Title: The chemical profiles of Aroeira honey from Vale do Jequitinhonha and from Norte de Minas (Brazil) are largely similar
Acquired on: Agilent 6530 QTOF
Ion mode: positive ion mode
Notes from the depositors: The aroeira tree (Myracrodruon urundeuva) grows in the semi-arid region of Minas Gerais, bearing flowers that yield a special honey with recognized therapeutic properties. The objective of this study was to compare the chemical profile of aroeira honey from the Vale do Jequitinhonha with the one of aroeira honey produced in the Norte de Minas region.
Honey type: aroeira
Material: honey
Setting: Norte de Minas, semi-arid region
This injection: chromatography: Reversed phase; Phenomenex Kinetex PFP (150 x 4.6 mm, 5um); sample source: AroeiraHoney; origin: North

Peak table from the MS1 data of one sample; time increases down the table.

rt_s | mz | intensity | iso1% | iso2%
546 | 215.127 | 1.4e3 | - | -
546 | 141.958 | 1.3e3 | - | -
547 | 167.106 | 1.6e3 | - | -
547 | 137.964 | 1.4e3 | - | -
547 | 372.158 | 1.4e3 | - | -
547 | 359.131 | 1.3e3 | - | -
547 | 265.023 | 1.2e3 | - | -
547 | 264.125 | 1.1e3 | - | -
547 | 347.085 | 1.2e3 | - | -
547 | 279.158 | 1.1e3 | - | -
547 | 116.931 | 1.1e3 | - | -
548 | 188.069 | 1.8e3 | - | -
548 | 188.072 | 1.1e3 | - | -
549 | 455.153 | 4.6e3 | 23 | -
549 | 107.073 | 3.6e3 | - | -
549 | 223.095 | 2.3e3 | - | -
549 | 265.027 | 1.2e3 | - | -
549 | 313.119 | 1.1e3 | - | -
549 | 186.148 | 1.1e3 | - | -
549 | 357.209 | 1.0e3 | - | -
549 | 377.143 | 1.8e3 | - | -
549 | 313.123 | 1.1e3 | - | -
550 | 309.124 | 2.5e3 | - | -
550 | 379.151 | 2.3e3 | 27 | -
550 | 365.131 | 1.5e3 | - | -
550 | 329.172 | 1.5e3 | - | -
550 | 245.094 | 1.4e3 | - | -
550 | 176.986 | 1.4e3 | - | -
550 | 121.029 | 2.8e3 | - | -
550 | 379.145 | 1.8e3 | - | -
550 | 216.122 | 1.0e3 | - | -
550 | 359.138 | 1.0e3 | - | -
551 | 255.092 | 4.4e3 | - | -
551 | 105.070 | 2.7e3 | - | -
551 | 281.045 | 2.5e3 | - | -
551 | 108.084 | 1.8e3 | - | -
551 | 207.114 | 1.6e3 | - | -
551 | 349.149 | 1.3e3 | - | -
551 | 305.156 | 1.2e3 | - | -
551 | 277.096 | 1.1e3 | - | -
551 | 271.064 | 4.3e3 | - | -
551 | 239.113 | 4.2e3 | 27 | -
551 | 387.167 | 4.1e3 | 24 | -
551 | 431.209 | 3.8e3 | - | -
551 | 227.095 | 3.4e3 | - | -
551 | 111.081 | 2.9e3 | - | -
551 | 597.294 | 2.9e3 | 32 | -
551 | 439.230 | 1.7e3 | - | -
551 | 577.084 | 1.5e3 | - | -
551 | 237.078 | 1.5e3 | - | -
551 | 533.262 | 1.5e3 | - | -
551 | 331.059 | 1.4e3 | - | -
551 | 285.055 | 1.4e3 | - | -
551 | 231.081 | 1.4e3 | - | -
551 | 291.083 | 1.4e3 | - | -
551 | 601.068 | 1.3e3 | - | -
551 | 138.069 | 1.3e3 | - | -
551 | 253.126 | 1.2e3 | - | -
551 | 125.028 | 1.2e3 | - | -
551 | 307.061 | 1.1e3 | - | -
551 | 543.225 | 1.0e3 | - | -
551 | 547.127 | 1.0e3 | - | -
551 | 302.193 | 1.0e3 | - | -
552 | 109.101 | 4.2e3 | - | -
552 | 191.075 | 4.0e3 | - | -
552 | 143.002 | 3.5e3 | - | -
552 | 383.298 | 2.7e3 | - | -
552 | 541.109 | 2.5e3 | - | -
552 | 543.106 | 2.5e3 | - | -
552 | 401.250 | 2.3e3 | - | -
552 | 393.123 | 2.2e3 | - | -
552 | 111.012 | 2.1e3 | - | -
552 | 119.086 | 1.9e3 | - | -
552 | 182.122 | 1.9e3 | - | -
552 | 527.228 | 1.8e3 | 32 | -
552 | 571.146 | 1.7e3 | - | -
552 | 581.264 | 1.7e3 | - | -
552 | 227.055 | 1.6e3 | - | -
552 | 465.228 | 1.6e3 | - | -
552 | 365.226 | 1.6e3 | - | -
552 | 309.092 | 1.6e3 | - | -
552 | 105.044 | 1.5e3 | - | -
552 | 290.093 | 1.4e3 | - | -
552 | 124.991 | 1.3e3 | - | -
552 | 266.069 | 1.3e3 | - | -
552 | 141.023 | 1.3e3 | - | -
552 | 551.252 | 1.2e3 | - | -
552 | 339.087 | 1.0e3 | - | -
552 | 380.986 | 9.8e2 | - | -
552 | 415.237 | 4.4e3 | 22 | -
552 | 253.052 | 3.5e3 | - | -
552 | 243.023 | 3.1e3 | - | -
552 | 221.101 | 2.5e3 | - | -
552 | 223.064 | 2.4e3 | - | -
552 | 193.108 | 2.2e3 | - | -
552 | 245.062 | 1.9e3 | - | -
552 | 291.079 | 1.5e3 | - | -
552 | 457.204 | 1.4e3 | - | -
552 | 399.259 | 1.4e3 | - | -
552 | 443.138 | 1.1e3 | - | -
553 | 541.223 | 2.9e3 | 36 | -
553 | 259.119 | 2.8e3 | - | -
553 | 349.186 | 1.7e3 | - | -
553 | 248.096 | 1.5e3 | - | -
553 | 245.021 | 1.0e3 | - | -
553 | 565.286 | 9.8e2 | - | -
553 | 371.174 | 3.3e3 | 32 | -
553 | 267.063 | 1.5e3 | - | -
553 | 465.188 | 1.3e3 | - | -
553 | 409.155 | 1.2e3 | - | -
553 | 323.113 | 1.0e3 | - | -
554 | 211.089 | 1.8e3 | - | -
554 | 314.129 | 1.5e3 | - | -
554 | 318.108 | 1.4e3 | - | -
554 | 200.107 | 1.8e3 | - | -
554 | 414.269 | 1.5e3 | - | -
554 | 331.133 | 1.2e3 | - | -
554 | 353.115 | 1.0e3 | - | -
555 | 167.107 | 1.3e3 | - | -
555 | 216.979 | 9.9e2 | - | -
555 | 123.082 | 9.8e2 | - | -
555 | 147.056 | 4.3e3 | - | -
555 | 258.111 | 2.7e3 | - | -
556 | 441.802 | 1.7e3 | - | -
556 | 139.076 | 1.5e3 | - | -
556 | 141.036 | 1.4e3 | - | -
556 | 140.958 | 1.3e3 | - | -
556 | 124.037 | 1.2e3 | - | -
556 | 167.035 | 1.1e3 | - | -
556 | 362.198 | 1.1e3 | - | -
556 | 139.113 | 1.1e3 | - | -
556 | 127.073 | 1.3e3 | - | -
556 | 126.967 | 1.1e3 | - | -
556 | 201.122 | 1.1e3 | - | -
557 | 285.124 | 3.3e3 | - | -
557 | 319.173 | 2.9e3 | 22 | -
557 | 193.141 | 2.4e3 | - | -
557 | 255.109 | 1.3e3 | - | -
557 | 287.103 | 3.9e3 | - | -
557 | 411.163 | 2.4e3 | 31 | -
557 | 215.082 | 2.0e3 | - | -
557 | 347.082 | 1.7e3 | - | -
557 | 178.086 | 1.3e3 | - | -
557 | 151.029 | 1.1e3 | - | -
557 | 170.996 | 1.1e3 | - | -
558 | 289.162 | 4.0e3 | - | -
558 | 257.097 | 1.7e3 | - | -
558 | 100.932 | 1.7e3 | - | -
558 | 265.022 | 1.5e3 | - | -
558 | 336.106 | 1.5e3 | - | -
558 | 261.055 | 1.3e3 | - | -
558 | 228.102 | 1.1e3 | - | -
558 | 239.087 | 1.0e3 | - | -
559 | 165.054 | 1.1e3 | - | -
559 | 127.037 | 1.1e3 | - | -
559 | 204.981 | 1.0e3 | - | -
559 | 381.140 | 2.5e3 | - | -
559 | 261.129 | 1.5e3 | - | -
560 | 264.125 | 1.7e3 | - | -
560 | 217.103 | 1.6e3 | - | -
560 | 337.089 | 1.6e3 | - | -
560 | 129.102 | 1.5e3 | - | -
560 | 216.127 | 1.5e3 | - | -
560 | 223.097 | 1.0e3 | - | -
561 | 123.101 | 1.5e3 | - | -
561 | 245.079 | 1.2e3 | - | -
561 | 237.113 | 1.2e3 | - | -
561 | 372.159 | 1.1e3 | - | -
561 | 286.985 | 1.0e3 | - | -
561 | 335.101 | 1.0e3 | - | -
561 | 439.158 | 1.7e3 | - | -
561 | 111.044 | 1.5e3 | - | -
561 | 441.299 | 1.1e3 | - | -
562 | 107.050 | 4.4e3 | - | -
562 | 385.051 | 2.0e3 | 34 | -
562 | 244.044 | 1.9e3 | - | -
562 | 175.007 | 1.8e3 | - | -
562 | 365.100 | 1.7e3 | - | -
562 | 275.996 | 1.5e3 | - | -
562 | 194.153 | 1.5e3 | - | -
562 | 483.146 | 1.4e3 | - | -
562 | 395.073 | 1.4e3 | - | -
562 | 105.044 | 1.3e3 | - | -
562 | 291.116 | 1.1e3 | - | -
562 | 260.023 | 1.0e3 | - | -
562 | 191.002 | 4.2e3 | - | -
562 | 249.025 | 3.0e3 | 25 | -
562 | 251.015 | 2.9e3 | - | -
562 | 379.101 | 2.8e3 | - | -
562 | 286.203 | 2.6e3 | - | -
562 | 421.022 | 2.5e3 | - | -
562 | 153.028 | 2.4e3 | - | -
562 | 147.984 | 1.9e3 | - | -
562 | 351.131 | 1.9e3 | - | -
562 | 399.127 | 1.8e3 | - | -
562 | 427.039 | 1.7e3 | - | -
562 | 123.045 | 1.7e3 | - | -
562 | 360.136 | 1.5e3 | - | -
562 | 172.063 | 1.3e3 | - | -
562 | 300.994 | 1.2e3 | - | -
